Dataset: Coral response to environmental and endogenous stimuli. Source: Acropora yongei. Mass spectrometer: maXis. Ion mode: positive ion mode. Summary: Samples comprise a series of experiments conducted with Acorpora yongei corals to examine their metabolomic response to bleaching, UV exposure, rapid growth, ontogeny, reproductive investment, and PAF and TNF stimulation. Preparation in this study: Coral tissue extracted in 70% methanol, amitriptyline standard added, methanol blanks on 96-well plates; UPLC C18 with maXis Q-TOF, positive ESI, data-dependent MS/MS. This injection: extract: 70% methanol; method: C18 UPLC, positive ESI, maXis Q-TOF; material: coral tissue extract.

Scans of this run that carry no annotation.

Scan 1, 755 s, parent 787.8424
106.9505(14)
158.9633(23)
200.9544(17)
226.9524(100)
243.9419(20)
265.9696(15)
307.3082(14)
310.9327(17)
310.9927(17)
311.9359(28)
313.0422(16)
325.0172(15)
357.1951(17)
362.9307(36)
367.0031(14)
378.9203(21)
380.9536(26)
421.9021(16)
430.9153(48)
433.8896(15)
439.3663(16)
446.9407(19)
447.9679(21)
602.8217(15)
627.1214(16)
666.8692(14)
716.6069(16)
731.5152(25)

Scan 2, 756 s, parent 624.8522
123.0779(12)
135.0068(13)
135.0623(12)
158.9639(20)
200.9469(34)
204.9324(14)
216.9219(79)
218.9208(20)
226.9494(100)
228.9655(17)
264.1418(19)
285.9304(24)
286.9206(17)
294.9395(12)
307.2763(12)
336.9258(27)
337.0593(13)
342.3817(13)
352.8870(14)
354.9001(21)
375.9009(12)
404.9276(16)
412.2530(16)
419.2079(13)
421.8974(13)
430.9109(13)
554.4566(13)
585.7680(14)

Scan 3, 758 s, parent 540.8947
129.9931(14)
135.0028(36)
142.9364(16)
158.9633(10)
163.0821(13)
199.9555(17)
200.9536(100)
201.9529(11)
202.9836(14)
216.9212(15)
226.0878(9)
226.9488(15)
235.1388(16)
259.1278(10)
268.9400(12)
268.9680(12)
277.1730(12)
295.1925(14)
328.9913(11)
361.1678(11)
385.2826(10)
390.2556(15)
407.2516(11)
454.9124(11)
457.8203(13)
471.3665(12)
534.7543(15)
534.9016(10)

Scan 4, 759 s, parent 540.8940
129.9883(8)
132.9847(18)
135.0011(12)
173.0786(8)
200.2507(6)
200.9519(100)
201.9581(10)
203.0615(13)
220.0920(6)
223.0959(8)
226.9530(20)
266.9802(15)
287.0360(7)
295.0996(10)
311.9133(8)
311.9449(10)
317.2041(12)
335.2540(11)
336.9287(8)
351.2438(12)
379.9331(12)
393.2997(10)
467.3084(7)
473.1386(11)
481.3031(6)
537.4395(7)
537.6149(10)
539.2589(9)

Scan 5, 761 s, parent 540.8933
135.0021(10)
158.9655(16)
159.9632(7)
193.0866(9)
200.9540(100)
201.0004(7)
201.1754(4)
226.9527(19)
239.1407(9)
265.9601(13)
278.1971(12)
335.1775(9)
339.0726(8)
376.9829(9)
377.2187(9)
456.2280(9)
461.3432(9)
539.2402(9)
539.3141(8)

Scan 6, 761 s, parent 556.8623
148.9341(15)
158.9625(39)
162.9598(19)
200.9500(37)
216.9196(58)
218.9147(18)
218.9198(13)
226.9524(100)
235.0986(17)
273.1515(18)
279.1106(5)
285.0333(14)
285.9412(9)
311.9272(12)
315.1693(10)
317.2005(13)
336.9542(8)
352.9017(11)
378.1392(10)
472.8875(8)
553.3853(14)
554.2799(12)
554.3738(18)
555.3137(12)

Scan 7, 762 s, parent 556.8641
129.9869(16)
132.9636(15)
134.9999(15)
149.9532(15)
158.9624(100)
175.9543(14)
194.0747(19)
200.9478(16)
215.0601(6)
216.9194(53)
218.9196(13)
220.0265(11)
226.9510(39)
230.9271(12)
276.1257(8)
280.9883(6)
294.9280(12)
308.8202(11)
333.9136(14)
362.9156(12)
365.7760(9)
368.8884(12)
423.3457(13)
425.1001(10)
491.1801(9)
554.4146(6)
555.2021(12)
555.3428(11)

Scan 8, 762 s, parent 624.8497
90.9747(11)
149.0140(14)
150.1263(12)
157.1038(12)
158.9617(21)
200.9512(43)
202.9940(25)
216.9210(52)
218.9179(13)
226.9516(100)
265.2557(12)
265.9676(21)
270.9713(14)
273.1114(15)
284.9084(13)
286.8971(11)
311.3088(12)
321.1998(12)
336.9246(13)
353.9161(11)
379.9051(13)
385.1714(12)
402.9558(13)
411.1224(12)
423.2966(13)
559.5528(13)
622.4595(11)
623.2989(10)

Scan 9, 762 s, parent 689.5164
134.0190(8)
147.0020(8)
158.9628(11)
160.9763(9)
200.9510(8)
213.2137(8)
215.9453(8)
216.9212(18)
226.9523(16)
277.9044(8)
284.9073(8)
294.9314(15)
336.9340(11)
352.8961(16)
362.9199(14)
365.2966(10)
385.1753(8)
385.2693(100)
386.2779(38)
410.8844(9)
417.2544(8)
472.9180(8)
529.0147(8)
619.5256(10)
620.5245(10)
629.5850(10)
641.2786(8)
686.4444(16)

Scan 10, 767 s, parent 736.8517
135.0025(20)
136.0334(22)
158.9619(35)
200.9527(23)
226.9533(100)
245.9435(21)
258.9029(17)
259.9318(20)
265.9632(17)
270.9717(20)
294.9407(17)
307.9785(25)
336.9414(30)
352.9165(17)
375.2845(16)
394.8900(17)
394.9312(17)
404.9164(16)
436.8588(17)
446.0031(15)
462.0614(19)
478.3210(18)
488.9033(17)
559.9681(17)
570.8710(16)
594.8400(16)
733.5209(21)
733.5946(16)

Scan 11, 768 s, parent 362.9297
90.9726(30)
123.0870(30)
148.1118(22)
149.1017(22)
157.9933(17)
158.9644(100)
161.0220(21)
161.1382(27)
179.1338(28)
179.1518(31)
180.1518(24)
226.9502(61)
227.0727(23)
230.0602(53)
230.0640(47)
232.0605(23)
239.0390(27)
240.0616(24)
242.0590(21)
262.1859(20)
289.1402(29)
291.1639(23)
303.2608(26)
307.1548(21)
307.2235(20)
324.0815(26)
335.1481(20)
361.2462(20)

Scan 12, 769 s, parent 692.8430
107.9654(20)
138.9103(22)
158.9650(47)
200.9548(31)
216.9239(100)
218.9156(29)
226.9511(91)
227.9670(25)
250.1557(23)
265.9661(31)
270.9714(21)
294.9324(21)
311.9267(21)
317.2106(20)
331.2498(21)
350.8814(21)
352.9059(46)
353.1703(23)
354.8918(28)
378.9245(21)
404.9155(25)
409.2202(21)
421.8976(20)
430.9088(30)
505.8654(21)
547.8599(27)
689.3436(20)
690.1696(35)

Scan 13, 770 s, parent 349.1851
120.9827(9)
150.1212(15)
157.1011(15)
195.0905(16)
213.0013(14)
232.0502(12)
349.1831(100)

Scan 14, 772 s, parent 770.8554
158.9630(14)
200.9440(9)
209.1169(7)
226.9522(100)
226.9865(7)
227.9554(9)
243.9323(8)
277.2162(7)
294.9388(43)
328.8904(7)
352.8990(7)
362.9322(43)
363.9344(9)
365.9910(7)
378.9224(8)
393.1981(9)
393.2968(7)
429.2566(8)
430.9148(20)
431.9160(7)
432.9051(7)
437.1829(7)
442.8705(8)
513.4381(7)
530.8041(8)
540.8975(7)
563.4603(8)
572.8412(7)

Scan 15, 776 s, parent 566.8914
90.9762(10)
113.9694(5)
144.0018(6)
158.9638(91)
159.9698(11)
170.0810(5)
171.9496(5)
201.0854(5)
226.9519(100)
227.9553(10)
228.9649(7)
230.0729(6)
232.8949(5)
243.9412(6)
263.0701(6)
289.1610(5)
295.0983(5)
295.9689(5)
314.2024(7)
349.0657(5)
361.1939(6)
362.9246(10)
507.8653(9)
520.6505(6)
524.2532(5)
533.8568(6)
536.8313(6)
548.5746(6)

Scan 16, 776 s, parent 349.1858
127.1519(10)
143.9517(10)
232.0604(9)
233.0741(13)
246.2218(12)
250.1061(16)
345.7791(7)
349.1858(100)

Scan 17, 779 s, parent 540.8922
134.0166(13)
142.8715(10)
156.9466(7)
158.9640(29)
184.0898(12)
199.9770(14)
200.9511(100)
204.0472(11)
216.9277(15)
226.9483(22)
270.9744(28)
279.1963(6)
307.2552(10)
315.1331(10)
341.0975(6)
373.1700(10)
377.2331(6)
402.0612(9)
407.1129(9)
410.0616(7)
420.8595(8)
456.8305(13)
474.2633(9)
496.3448(8)
509.2859(5)
538.6058(6)
539.3450(14)

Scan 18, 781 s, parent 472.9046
135.0031(55)
142.9380(60)
160.9836(38)
200.9498(100)
201.0562(29)
226.9474(44)
241.0548(41)
339.1594(42)
402.2006(45)
448.4133(25)
471.2471(44)
471.3340(38)

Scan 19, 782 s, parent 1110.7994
158.9621(14)
197.9669(16)
200.9504(17)
226.9503(100)
243.9400(15)
294.9618(15)
336.9311(15)
354.8960(15)
362.9277(17)
498.8972(18)
499.9023(13)
501.8843(15)
566.8838(27)
634.8791(24)
636.8979(12)
702.8646(30)
710.1255(11)
744.8577(14)
770.8465(12)
771.9085(12)
777.8194(11)
800.3649(11)
836.8553(14)
838.8275(15)
871.7955(13)
906.8406(15)
910.3480(15)
939.8129(11)

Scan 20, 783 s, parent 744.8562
158.9604(23)
171.0914(14)
200.9527(24)
226.9507(32)
265.9723(14)
283.0804(15)
312.1303(18)
336.9272(48)
362.9332(25)
404.9090(52)
413.8464(14)
430.9086(14)
441.8886(13)
469.9263(12)
472.8986(100)
473.8985(13)
475.9334(14)
492.8749(14)
498.8975(13)
515.9229(11)
539.8813(15)
540.8875(43)
540.9592(16)
541.8854(12)
541.9225(13)
584.8867(13)
608.8981(12)
651.9001(14)

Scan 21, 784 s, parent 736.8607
158.9614(32)
226.9486(100)
330.2506(13)
332.9178(16)
336.9298(22)
362.9246(44)
379.9048(14)
394.8788(20)
394.9065(18)
395.9077(15)
396.8864(17)
399.2250(15)
400.9407(16)
404.9180(14)
422.8788(18)
430.9147(62)
431.9123(19)
446.8961(13)
464.8409(13)
464.8811(16)
472.8969(15)
490.8578(14)
498.9023(20)
498.9375(15)
634.8739(23)
635.8887(14)
684.8515(13)
704.8855(16)

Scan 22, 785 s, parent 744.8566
140.9556(10)
158.9629(32)
176.9902(10)
200.9520(80)
226.9506(100)
227.9497(10)
242.9196(17)
265.9603(10)
268.9727(12)
269.9435(21)
294.9464(17)
336.9241(99)
338.9318(10)
362.9311(11)
404.9149(50)
406.9114(12)
413.1334(10)
414.8462(11)
420.8710(12)
430.9153(14)
447.9056(11)
472.8930(16)
472.9372(13)
514.8826(11)
548.3149(15)
570.8876(10)
582.8995(11)
651.5686(11)

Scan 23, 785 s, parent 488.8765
148.9334(21)
149.9552(8)
150.1259(12)
158.9647(54)
164.1374(14)
190.9210(13)
198.9002(14)
200.9522(22)
205.0687(17)
208.9514(7)
216.9222(26)
218.9206(38)
226.9500(100)
230.0806(5)
234.8840(6)
260.9038(9)
287.0042(15)
294.9341(10)
302.8958(12)
353.2516(14)
397.1672(11)
399.1646(14)
433.2208(17)
445.2661(12)
471.3242(11)
480.2273(10)
486.2514(17)
487.3140(11)

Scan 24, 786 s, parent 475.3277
90.9727(3)
107.0141(2)
135.0018(4)
158.9617(2)
174.9472(2)
181.0753(3)
190.9268(3)
200.9498(13)
202.0593(2)
202.1243(2)
204.9294(2)
226.9529(2)
255.9519(4)
270.9186(3)
292.9897(4)
294.9448(2)
361.2528(3)
388.3177(3)
402.8396(2)
459.7360(2)
467.6898(2)
470.3966(2)
471.7831(2)
472.7000(2)
472.7605(3)
473.3055(3)
473.3215(2)
475.3244(100)

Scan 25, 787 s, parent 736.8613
158.9605(25)
200.9462(9)
226.9515(100)
226.9874(9)
227.9577(9)
294.9334(10)
295.9471(11)
336.9176(11)
362.9228(28)
383.1856(11)
394.8809(15)
404.9169(17)
405.9131(10)
413.2635(10)
416.8679(11)
422.8837(12)
430.9099(29)
430.9834(11)
472.9336(12)
488.8756(9)
498.9004(15)
530.8468(12)
540.9082(10)
566.8836(28)
634.8849(21)
702.8622(18)
703.9261(12)
706.7728(9)

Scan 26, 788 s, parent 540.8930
158.9627(5)
174.9530(3)
200.9517(100)
201.9557(14)
202.9586(5)
203.0342(3)
226.9533(14)
242.9272(4)
243.9435(3)
257.0491(4)
273.1120(4)
294.9409(3)
300.9089(3)
303.1882(3)
310.9293(4)
311.9905(4)
349.6604(5)
378.9072(4)
394.8878(3)
404.8765(3)
472.7599(4)
486.8155(3)
538.8059(3)
539.2869(3)

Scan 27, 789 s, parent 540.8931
133.9824(5)
146.9830(5)
158.9625(11)
161.1610(4)
174.9538(8)
200.9523(100)
203.1136(3)
218.9126(5)
226.9526(12)
227.9554(4)
228.9631(4)
242.9318(7)
243.9440(4)
306.8998(8)
306.9283(4)
310.9274(8)
320.7976(3)
329.2469(4)
336.9312(4)
365.9101(3)
368.8740(3)
378.9143(4)
395.2399(3)
418.8586(3)
475.3332(6)
476.3039(3)
539.2680(3)

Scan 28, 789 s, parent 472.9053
135.0049(13)
158.9617(48)
174.9530(16)
175.9468(13)
180.8991(11)
197.9732(14)
200.9524(100)
201.9666(18)
202.9605(21)
208.9408(19)
216.9647(5)
226.9507(24)
227.9524(14)
242.9432(24)
260.8858(18)
265.0165(18)
284.1671(20)
285.1274(16)
339.1863(14)
340.1069(10)
349.1582(13)
373.8019(21)
378.9213(10)
406.7247(19)
423.7771(20)
444.8357(15)
456.9850(7)
471.3308(12)

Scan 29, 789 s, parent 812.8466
151.1354(14)
160.9666(14)
216.9207(16)
226.9508(53)
228.9551(19)
270.9752(13)
323.1366(14)
336.9319(15)
353.8969(15)
362.9293(33)
404.9147(45)
448.9418(16)
449.2159(14)
470.8643(17)
472.8983(40)
540.8964(100)
579.3713(14)
582.8735(14)
586.8826(13)
608.8755(49)
609.0142(19)
612.0137(14)
650.8735(19)
676.8726(19)
677.8561(16)
703.8840(19)
759.5372(13)
795.2917(13)

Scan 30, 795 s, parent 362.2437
102.9552(36)
158.0860(41)
158.9630(41)
160.9186(42)
178.9637(45)
184.1362(32)
186.9446(43)
188.9155(100)
191.9545(31)
192.9677(22)
204.8959(36)
204.9272(33)
206.9306(32)
214.9234(51)
221.8729(43)
224.9305(31)
226.9619(28)
246.9496(14)
276.2024(20)
280.8922(26)
302.8937(22)
303.1605(28)
305.1388(22)
358.4038(22)

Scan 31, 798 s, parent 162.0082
97.9700(9)
98.9633(11)
104.0071(9)
105.0530(9)
114.9697(9)
118.0630(8)
118.9686(11)
119.0691(13)
120.0804(20)
121.0874(12)
121.9742(6)
122.0951(12)
131.0588(9)
134.0945(20)
135.1032(100)
138.9664(8)
140.9630(12)
142.9999(12)
145.0731(15)
146.0829(12)
147.0876(9)
148.1091(9)
149.1256(13)
